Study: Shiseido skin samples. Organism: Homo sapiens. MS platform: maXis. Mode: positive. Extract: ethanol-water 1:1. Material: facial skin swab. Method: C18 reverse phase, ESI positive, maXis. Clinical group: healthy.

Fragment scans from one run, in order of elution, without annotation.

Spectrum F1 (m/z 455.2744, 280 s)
{"data": {"117.093": 146,"147.094": 76,"199.102": 70,"226.115": 99,"231.132": 63,"235.906": 65,"260.158": 70,"266.886": 70,"294.117": 68,"329.889": 72,"369.864": 70,"392.930": 86,"400.797": 69,"408.138": 95,"415.054": 75,"427.340": 66,"430.873": 72,"440.682": 65,"452.257": 107,"452.763": 136,"453.262": 92,"455.273": 1000}}

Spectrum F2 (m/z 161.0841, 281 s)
{"data": {"113.963": 302,"116.993": 259,"120.057": 310,"120.104": 187,"120.983": 238,"125.987": 198,"132.975": 273,"138.022": 430,"139.026": 217,"143.996": 1000,"144.017": 144,"145.001": 78,"152.957": 249,"156.037": 249}}

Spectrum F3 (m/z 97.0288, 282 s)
{"data": {"79.041": 199,"87.005": 1000}}

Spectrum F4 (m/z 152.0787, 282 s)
{"data": {"93.041": 340,"138.011": 266,"138.026": 623,"141.076": 1000,"144.089": 432,"148.024": 291,"149.970": 432}}

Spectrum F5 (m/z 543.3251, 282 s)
{"data": {"103.075": 54,"117.092": 71,"147.103": 53,"159.092": 34,"196.113": 31,"202.950": 55,"238.141": 28,"283.970": 33,"342.915": 31,"345.032": 28,"433.437": 29,"453.235": 30,"475.289": 45,"481.418": 42,"483.992": 29,"509.994": 33,"518.768": 30,"540.313": 93,"540.847": 60,"541.314": 53,"541.815": 46,"543.325": 1000}}

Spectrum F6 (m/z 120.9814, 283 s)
{"data": {"84.960": 1000,"85.971": 95,"97.029": 29,"102.969": 975,"120.981": 310}}

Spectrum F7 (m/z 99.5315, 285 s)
{"data": {"79.017": 859,"88.022": 1000,"91.080": 96,"97.027": 535}}

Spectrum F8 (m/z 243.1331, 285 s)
{"data": {"105.133": 78,"176.954": 403,"185.904": 502,"193.943": 442,"194.906": 394,"194.966": 480,"203.993": 489,"205.102": 420,"205.919": 234,"212.951": 476,"222.015": 390,"226.152": 333,"231.211": 420,"232.920": 338,"234.124": 1000,"240.024": 325,"243.129": 900}}

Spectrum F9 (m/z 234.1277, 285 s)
{"data": {"84.960": 581,"105.047": 489,"116.983": 369,"165.007": 518,"179.046": 461,"184.943": 581,"188.977": 461,"190.966": 213,"198.926": 794,"207.052": 617,"208.153": 1000,"209.870": 227,"216.113": 638,"216.938": 603,"216.967": 624,"222.011": 376,"223.765": 177,"231.740": 269,"231.890": 241,"232.119": 262}}

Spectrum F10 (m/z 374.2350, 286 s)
{"data": {"161.094": 93,"193.051": 89,"244.852": 101,"256.261": 164,"263.079": 99,"274.098": 99,"279.883": 165,"304.826": 65,"307.369": 166,"309.267": 96,"314.281": 89,"316.189": 97,"318.853": 67,"325.223": 94,"331.236": 102,"332.293": 105,"341.195": 149,"349.171": 89,"354.884": 102,"355.903": 76,"357.895": 73,"374.234": 1000}}

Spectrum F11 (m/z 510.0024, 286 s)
{"data": {"103.076": 337,"129.088": 161,"147.101": 192,"175.985": 169,"247.098": 174,"262.929": 169,"284.100": 225,"303.112": 192,"321.931": 265,"323.849": 219,"351.361": 173,"422.888": 188,"433.521": 194,"438.246": 199,"454.772": 168,"469.805": 166,"477.449": 191,"498.497": 326,"507.497": 1000,"507.824": 164,"507.993": 314,"508.337": 290}}

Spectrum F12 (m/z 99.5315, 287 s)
{"data": {"79.018": 525,"88.024": 1000,"97.028": 416,"98.031": 117}}

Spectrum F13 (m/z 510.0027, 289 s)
{"data": {"258.889": 111,"259.946": 100,"266.951": 114,"308.154": 97,"319.951": 119,"321.933": 97,"334.154": 129,"334.401": 141,"395.479": 160,"409.481": 131,"425.900": 123,"428.800": 123,"441.807": 135,"442.532": 107,"467.509": 170,"489.798": 172,"498.496": 242,"498.599": 109,"498.987": 118,"507.497": 1000,"508.002": 116,"508.264": 174}}

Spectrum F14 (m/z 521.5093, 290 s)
{"data": {"103.074": 102,"140.958": 97,"147.098": 85,"177.111": 99,"248.913": 143,"251.835": 100,"283.162": 85,"297.894": 103,"304.913": 89,"323.125": 104,"414.796": 93,"433.757": 91,"437.850": 107,"479.750": 94,"498.494": 488,"500.491": 205,"501.079": 91,"507.500": 1000,"507.994": 155,"519.020": 114,"519.249": 138,"519.326": 139}}

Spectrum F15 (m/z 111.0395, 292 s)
{"data": {"79.018": 544,"85.959": 25,"87.003": 282,"88.023": 1000,"90.006": 136,"90.018": 146,"91.031": 138,"97.028": 360,"100.033": 273,"109.038": 196}}

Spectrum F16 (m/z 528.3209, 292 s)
{"data": {"103.073": 60,"117.091": 41,"133.087": 47,"147.102": 30,"177.109": 22,"191.127": 40,"196.116": 21,"231.139": 40,"245.139": 29,"253.150": 22,"351.395": 20,"397.375": 21,"403.225": 23,"437.188": 22,"472.802": 21,"498.501": 37,"498.675": 23,"507.501": 31,"525.310": 114,"525.813": 113,"526.324": 32,"528.320": 1000}}

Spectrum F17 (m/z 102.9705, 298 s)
{"data": {"84.960": 1000,"84.986": 135,"88.023": 151,"97.028": 183,"102.969": 260}}

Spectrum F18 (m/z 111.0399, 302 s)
{"data": {"91.029": 337,"96.879": 108,"97.028": 1000,"99.014": 517,"111.038": 496}}

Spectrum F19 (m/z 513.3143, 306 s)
{"data": {"87.046": 25,"103.074": 70,"117.093": 49,"147.107": 22,"186.999": 22,"239.238": 24,"253.157": 25,"319.670": 24,"347.199": 22,"350.698": 24,"358.805": 22,"391.169": 32,"432.270": 23,"498.496": 21,"498.977": 41,"507.501": 33,"508.004": 53,"510.303": 54,"510.806": 48,"511.302": 77,"511.343": 34,"513.315": 1000}}

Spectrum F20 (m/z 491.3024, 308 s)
{"data": {"101.095": 76,"117.094": 133,"173.070": 79,"189.142": 79,"217.164": 70,"221.068": 73,"300.865": 77,"317.195": 80,"374.450": 87,"416.819": 95,"417.825": 81,"431.019": 91,"444.835": 73,"446.862": 144,"457.188": 117,"475.817": 72,"476.787": 72,"485.246": 86,"488.281": 138,"488.801": 177,"489.298": 103,"491.301": 1000}}

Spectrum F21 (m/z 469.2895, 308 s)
{"data": {"103.076": 187,"148.106": 124,"172.039": 113,"207.019": 105,"220.056": 108,"222.074": 155,"257.069": 125,"265.887": 110,"304.158": 143,"330.826": 101,"372.160": 199,"378.745": 118,"381.879": 121,"403.755": 112,"409.993": 103,"431.860": 149,"437.959": 101,"440.723": 113,"448.857": 200,"451.205": 105,"466.779": 252,"469.287": 1000}}

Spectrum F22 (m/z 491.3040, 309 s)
{"data": {"103.076": 324,"117.091": 163,"173.093": 151,"199.094": 156,"219.171": 181,"231.029": 254,"235.902": 166,"269.157": 149,"276.167": 168,"319.923": 178,"403.161": 290,"425.259": 169,"436.825": 156,"442.509": 224,"446.851": 192,"454.219": 164,"460.899": 154,"488.290": 180,"488.590": 215,"488.790": 200,"488.834": 315,"491.303": 1000}}

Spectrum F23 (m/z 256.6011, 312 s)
{"data": {"95.089": 147,"135.080": 948,"157.098": 145,"160.048": 371,"161.013": 270,"169.052": 290,"173.016": 138,"176.948": 221,"178.063": 211,"181.071": 207,"203.023": 167,"204.920": 145,"212.005": 174,"227.087": 369,"228.109": 169,"233.047": 255,"236.088": 1000,"236.956": 339,"238.086": 228,"245.092": 916,"251.008": 246,"254.101": 442}}

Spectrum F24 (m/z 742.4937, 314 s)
{"data": {"252.082": 18,"316.137": 23,"328.285": 199,"329.284": 62,"360.221": 33,"401.233": 17,"410.711": 25,"423.215": 18,"513.575": 20,"527.333": 20,"603.316": 21,"609.158": 18,"609.848": 33,"613.815": 22,"637.231": 23,"680.242": 24,"707.371": 17,"739.487": 60,"740.094": 21,"740.453": 1000,"740.799": 21,"740.954": 620}}

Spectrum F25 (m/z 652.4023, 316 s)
{"data": {"89.056": 16,"103.076": 25,"147.103": 47,"177.112": 24,"194.907": 16,"205.042": 14,"293.204": 14,"325.401": 16,"340.895": 16,"346.333": 18,"350.896": 14,"383.970": 21,"475.297": 22,"510.599": 19,"518.207": 18,"537.318": 15,"582.751": 15,"623.736": 17,"649.399": 25,"649.899": 56,"650.425": 33,"652.399": 1000}}

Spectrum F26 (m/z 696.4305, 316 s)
{"data": {"103.074": 71,"133.088": 27,"161.116": 34,"169.083": 29,"267.096": 31,"283.174": 26,"396.365": 34,"417.844": 46,"418.115": 30,"505.285": 36,"539.294": 32,"550.829": 27,"554.357": 29,"569.787": 25,"592.091": 30,"610.719": 33,"649.300": 34,"661.890": 53,"685.967": 28,"693.417": 40,"694.461": 58,"696.426": 1000}}

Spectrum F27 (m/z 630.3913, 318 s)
{"data": {"103.076": 41,"117.067": 28,"127.075": 27,"189.091": 40,"239.120": 42,"398.969": 34,"437.891": 29,"446.102": 33,"457.238": 32,"460.490": 28,"465.823": 27,"477.387": 35,"480.976": 35,"525.100": 30,"544.781": 27,"549.331": 26,"579.108": 31,"587.252": 28,"627.381": 57,"627.907": 92,"628.410": 64,"630.386": 1000}}

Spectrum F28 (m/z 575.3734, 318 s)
{"data": {"91.058": 217,"103.075": 305,"117.089": 440,"129.091": 279,"131.107": 498,"133.087": 628,"147.101": 721,"161.119": 534,"177.114": 317,"191.132": 522,"283.175": 349,"310.910": 261,"317.209": 331,"319.140": 219,"351.259": 219,"400.670": 241,"530.776": 281,"542.851": 217,"551.304": 247,"564.336": 217,"573.321": 1000,"573.819": 733}}

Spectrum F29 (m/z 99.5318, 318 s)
{"data": {"79.016": 549,"82.986": 99,"87.006": 163,"88.022": 947,"91.090": 119,"96.005": 161,"97.028": 1000,"97.126": 67}}

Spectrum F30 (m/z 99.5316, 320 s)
{"data": {"79.018": 426,"87.005": 106,"88.023": 1000,"91.029": 133,"94.890": 133,"97.029": 342}}

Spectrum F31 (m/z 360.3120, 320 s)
{"data": {"88.075": 35,"97.104": 23,"130.082": 29,"148.099": 115,"202.105": 19,"211.137": 30,"235.896": 21,"254.915": 29,"255.922": 35,"262.913": 23,"271.026": 19,"271.908": 18,"274.902": 24,"298.275": 39,"299.183": 30,"299.904": 20,"312.911": 29,"331.225": 19,"331.387": 21,"339.900": 19,"358.093": 26,"360.312": 1000}}

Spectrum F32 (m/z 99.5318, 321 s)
{"data": {"79.018": 266,"80.992": 175,"82.024": 174,"88.024": 1000,"90.948": 49,"97.028": 777,"97.977": 51}}

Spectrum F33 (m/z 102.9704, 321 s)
{"data": {"79.017": 295,"84.960": 1000,"88.023": 545,"89.024": 295,"97.033": 363,"102.972": 271}}

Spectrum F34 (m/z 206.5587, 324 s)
{"data": {"105.034": 1000,"106.036": 132,"163.960": 164,"164.939": 121,"172.206": 30,"184.966": 170,"188.974": 411,"197.007": 226,"197.838": 37,"204.946": 86}}

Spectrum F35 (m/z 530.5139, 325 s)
{"data": {"102.091": 380,"107.069": 357,"191.126": 407,"207.057": 364,"225.125": 438,"254.909": 446,"337.102": 496,"350.152": 426,"402.221": 407,"410.152": 438,"415.200": 353,"451.486": 415,"454.278": 434,"473.787": 523,"484.809": 353,"498.495": 930,"507.501": 1000,"507.998": 706,"512.876": 446,"517.018": 593,"520.801": 380,"528.302": 372}}

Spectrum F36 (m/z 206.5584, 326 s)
{"data": {"105.137": 72,"106.040": 245,"134.942": 212,"182.978": 304,"187.806": 54,"188.973": 1000,"195.049": 313}}

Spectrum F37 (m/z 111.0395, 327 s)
{"data": {"79.017": 1000,"88.027": 662,"98.991": 614,"99.010": 689}}

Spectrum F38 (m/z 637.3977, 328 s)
{"data": {"89.060": 16,"117.090": 61,"133.085": 32,"147.102": 22,"161.118": 32,"235.149": 20,"267.173": 20,"311.200": 17,"316.865": 17,"377.237": 16,"391.241": 30,"471.455": 21,"537.997": 17,"539.759": 18,"554.775": 21,"568.558": 21,"634.272": 21,"634.385": 47,"634.916": 78,"635.366": 31,"635.425": 37,"637.396": 1000}}

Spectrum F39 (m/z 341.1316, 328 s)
{"data": {"136.921": 330,"172.941": 85,"175.028": 85,"190.958": 141,"190.980": 151,"207.150": 125,"208.964": 126,"222.969": 98,"229.156": 123,"233.070": 108,"238.030": 127,"268.262": 411,"269.279": 137,"283.153": 85,"294.875": 114,"306.822": 145,"307.909": 112,"313.127": 134,"323.095": 95,"324.885": 117,"332.729": 109,"341.132": 1000}}

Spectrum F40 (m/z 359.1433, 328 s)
{"data": {"136.920": 138,"190.952": 142,"208.961": 159,"216.095": 105,"219.130": 83,"231.896": 133,"262.929": 127,"265.137": 87,"267.951": 94,"271.923": 96,"297.197": 95,"299.106": 96,"299.905": 106,"305.112": 227,"313.886": 127,"321.857": 100,"323.118": 81,"329.183": 106,"341.129": 1000,"342.138": 89,"357.205": 84,"359.148": 528}}

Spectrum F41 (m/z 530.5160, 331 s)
{"data": {"75.044": 358,"121.063": 429,"127.111": 383,"169.002": 346,"184.940": 446,"229.918": 387,"233.134": 450,"255.090": 375,"262.921": 375,"271.921": 700,"297.195": 400,"356.378": 404,"415.833": 392,"446.795": 354,"455.431": 396,"470.816": 354,"498.490": 779,"507.491": 767,"508.004": 521,"527.326": 1000,"527.833": 579,"528.368": 488}}

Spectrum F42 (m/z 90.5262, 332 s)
{"data": {"80.813": 111,"88.005": 175,"88.023": 1000,"88.136": 19,"88.521": 37}}

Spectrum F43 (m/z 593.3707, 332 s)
{"data": {"103.075": 48,"117.089": 62,"122.067": 27,"147.101": 44,"158.088": 27,"161.120": 38,"308.372": 29,"337.887": 34,"349.905": 38,"378.366": 34,"389.863": 30,"391.162": 26,"395.325": 35,"548.447": 31,"549.018": 33,"556.038": 27,"568.889": 26,"590.861": 75,"590.910": 48,"591.327": 28,"591.364": 62,"593.369": 1000}}

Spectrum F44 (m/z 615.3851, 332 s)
{"data": {"103.077": 78,"107.085": 67,"147.103": 70,"175.133": 66,"237.044": 68,"292.195": 60,"297.199": 74,"373.200": 65,"474.813": 62,"490.793": 65,"502.031": 97,"542.905": 107,"543.242": 105,"552.368": 73,"563.088": 66,"576.766": 71,"589.251": 85,"604.325": 73,"612.345": 74,"612.706": 73,"613.369": 153,"615.383": 1000}}

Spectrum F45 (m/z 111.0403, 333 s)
{"data": {"78.001": 227,"79.020": 227,"82.970": 66,"87.004": 274,"88.024": 1000,"96.006": 214,"97.029": 250,"99.012": 480}}

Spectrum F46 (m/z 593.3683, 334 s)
{"data": {"103.075": 150,"121.088": 135,"209.074": 133,"263.208": 114,"277.141": 111,"278.858": 123,"302.912": 188,"305.379": 125,"417.829": 170,"446.839": 111,"447.828": 131,"463.917": 210,"476.307": 130,"493.230": 118,"530.256": 117,"531.771": 196,"547.756": 180,"571.978": 219,"579.613": 178,"591.314": 127,"591.358": 121,"593.373": 1000}}

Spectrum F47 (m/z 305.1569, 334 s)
{"data": {"143.108": 269,"194.946": 245,"229.058": 196,"247.053": 186,"262.111": 87,"262.932": 124,"270.918": 181,"273.193": 162,"283.913": 145,"285.307": 124,"291.929": 117,"303.143": 66,"303.177": 102,"305.161": 1000}}

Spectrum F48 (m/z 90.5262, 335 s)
{"data": {"79.019": 406,"82.537": 161,"88.024": 1000}}

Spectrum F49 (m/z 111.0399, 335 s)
{"data": {"75.944": 262,"79.016": 311,"87.004": 408,"88.024": 683,"91.029": 1000,"95.995": 363,"97.027": 704,"97.065": 40,"97.087": 116,"99.016": 369,"100.030": 338,"100.096": 40,"109.039": 296}}

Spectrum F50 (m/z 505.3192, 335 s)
{"data": {"89.061": 199,"103.076": 196,"161.120": 223,"236.872": 211,"261.130": 123,"270.142": 167,"307.115": 121,"334.844": 123,"338.892": 114,"360.366": 132,"360.861": 115,"379.887": 131,"406.190": 167,"446.851": 129,"448.299": 198,"450.387": 120,"473.132": 115,"477.466": 110,"481.242": 115,"485.205": 128,"503.322": 110,"505.314": 1000}}

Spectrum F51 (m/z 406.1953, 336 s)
{"data": {"175.967": 18,"193.026": 16,"199.099": 20,"225.084": 17,"232.876": 16,"232.932": 31,"251.166": 16,"274.887": 18,"280.196": 18,"294.190": 18,"351.127": 19,"353.152": 18,"374.853": 18,"375.684": 22,"377.674": 16,"385.202": 19,"388.183": 300,"388.892": 34,"389.026": 17,"389.180": 59,"390.188": 26,"406.193": 1000}}

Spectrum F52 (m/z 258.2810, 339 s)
{"data": {"167.079": 80,"180.930": 108,"181.111": 133,"184.951": 132,"235.946": 96,"238.923": 108,"239.170": 119,"240.269": 133,"241.009": 127,"241.262": 125,"256.305": 106,"258.285": 1000}}

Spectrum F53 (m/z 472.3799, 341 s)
{"data": {"89.060": 116,"162.118": 112,"181.083": 139,"200.116": 123,"261.134": 352,"262.088": 126,"262.140": 210,"266.186": 129,"290.914": 187,"303.146": 447,"304.145": 156,"354.291": 185,"368.286": 153,"392.906": 122,"396.727": 112,"403.823": 131,"409.351": 127,"424.751": 114,"426.832": 122,"453.224": 114,"470.285": 131,"472.375": 1000}}

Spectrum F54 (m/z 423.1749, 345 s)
{"data": {"174.039": 17,"222.978": 29,"240.986": 21,"258.997": 20,"277.007": 72,"279.038": 16,"339.216": 14,"351.125": 88,"353.128": 15,"369.143": 107,"369.201": 14,"370.144": 48,"387.150": 168,"387.259": 18,"401.709": 20,"405.161": 1000,"405.286": 15,"405.387": 21,"405.995": 19,"406.164": 160,"407.154": 46,"423.172": 973}}

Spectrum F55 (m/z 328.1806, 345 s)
{"data": {"160.037": 142,"243.085": 116,"259.150": 191,"264.135": 133,"266.179": 219,"272.886": 113,"281.139": 149,"284.186": 371,"285.188": 275,"287.159": 145,"290.897": 157,"294.885": 130,"299.892": 210,"300.185": 188,"302.208": 800,"309.049": 118,"314.151": 157,"319.171": 171,"319.783": 118,"320.212": 441,"326.338": 152,"328.179": 1000}}

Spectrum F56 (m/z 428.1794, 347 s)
{"data": {"185.894": 80,"240.981": 72,"258.993": 121,"276.999": 89,"351.131": 117,"369.143": 236,"372.146": 113,"387.155": 265,"396.662": 77,"399.490": 78,"405.160": 1000,"405.988": 87,"406.168": 363,"407.166": 136,"408.144": 99,"409.159": 303,"410.007": 71,"417.013": 74,"423.171": 876,"424.175": 204,"425.166": 89,"428.177": 881}}

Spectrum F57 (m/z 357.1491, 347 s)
{"data": {"111.058": 58,"235.908": 104,"245.226": 71,"249.059": 59,"257.142": 63,"266.954": 96,"272.180": 58,"276.149": 55,"280.929": 61,"282.277": 118,"290.900": 162,"291.892": 63,"308.179": 60,"308.900": 70,"313.172": 72,"338.923": 54,"339.025": 111,"348.039": 73,"348.661": 56,"351.136": 64,"355.370": 138,"357.145": 1000}}

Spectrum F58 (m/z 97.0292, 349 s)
{"data": {"79.019": 231,"88.023": 88,"91.813": 263,"97.026": 1000}}

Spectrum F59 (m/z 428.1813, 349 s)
{"data": {"230.976": 89,"240.984": 80,"289.898": 87,"301.892": 77,"305.169": 79,"313.153": 78,"317.911": 75,"347.164": 88,"351.135": 187,"367.149": 97,"369.145": 172,"370.143": 77,"370.207": 134,"387.146": 162,"405.162": 982,"406.160": 124,"408.998": 159,"416.998": 122,"423.170": 860,"424.167": 145,"425.166": 77,"428.178": 1000}}

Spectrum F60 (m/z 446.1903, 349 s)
{"data": {"85.109": 237,"222.973": 410,"227.137": 237,"255.878": 278,"259.006": 342,"262.920": 221,"265.907": 230,"334.846": 250,"351.129": 633,"355.278": 260,"357.134": 219,"369.132": 264,"387.151": 276,"405.166": 813,"405.991": 244,"407.166": 444,"423.176": 1000,"428.182": 608,"430.168": 387,"433.190": 248,"443.983": 276,"446.196": 303}}

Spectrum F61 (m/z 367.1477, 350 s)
{"data": {"223.138": 140,"225.145": 135,"227.200": 133,"233.198": 212,"241.151": 267,"243.162": 349,"259.156": 166,"261.170": 582,"268.876": 106,"269.192": 129,"273.850": 127,"277.221": 130,"279.101": 137,"287.187": 710,"305.199": 161,"309.152": 117,"313.208": 143,"344.868": 140,"349.098": 114,"360.205": 154,"365.168": 158,"367.147": 1000}}

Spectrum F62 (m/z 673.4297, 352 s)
{"data": {"133.084": 127,"177.110": 93,"209.142": 89,"322.881": 94,"349.238": 76,"356.249": 75,"359.215": 87,"450.820": 79,"459.782": 74,"462.282": 97,"472.816": 93,"545.843": 90,"551.331": 91,"557.188": 89,"583.819": 78,"605.544": 84,"623.862": 84,"670.431": 86,"670.895": 74,"670.938": 79,"671.449": 158,"673.425": 1000}}

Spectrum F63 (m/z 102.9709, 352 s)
{"data": {"84.958": 1000,"84.994": 265,"97.029": 477,"102.968": 310}}
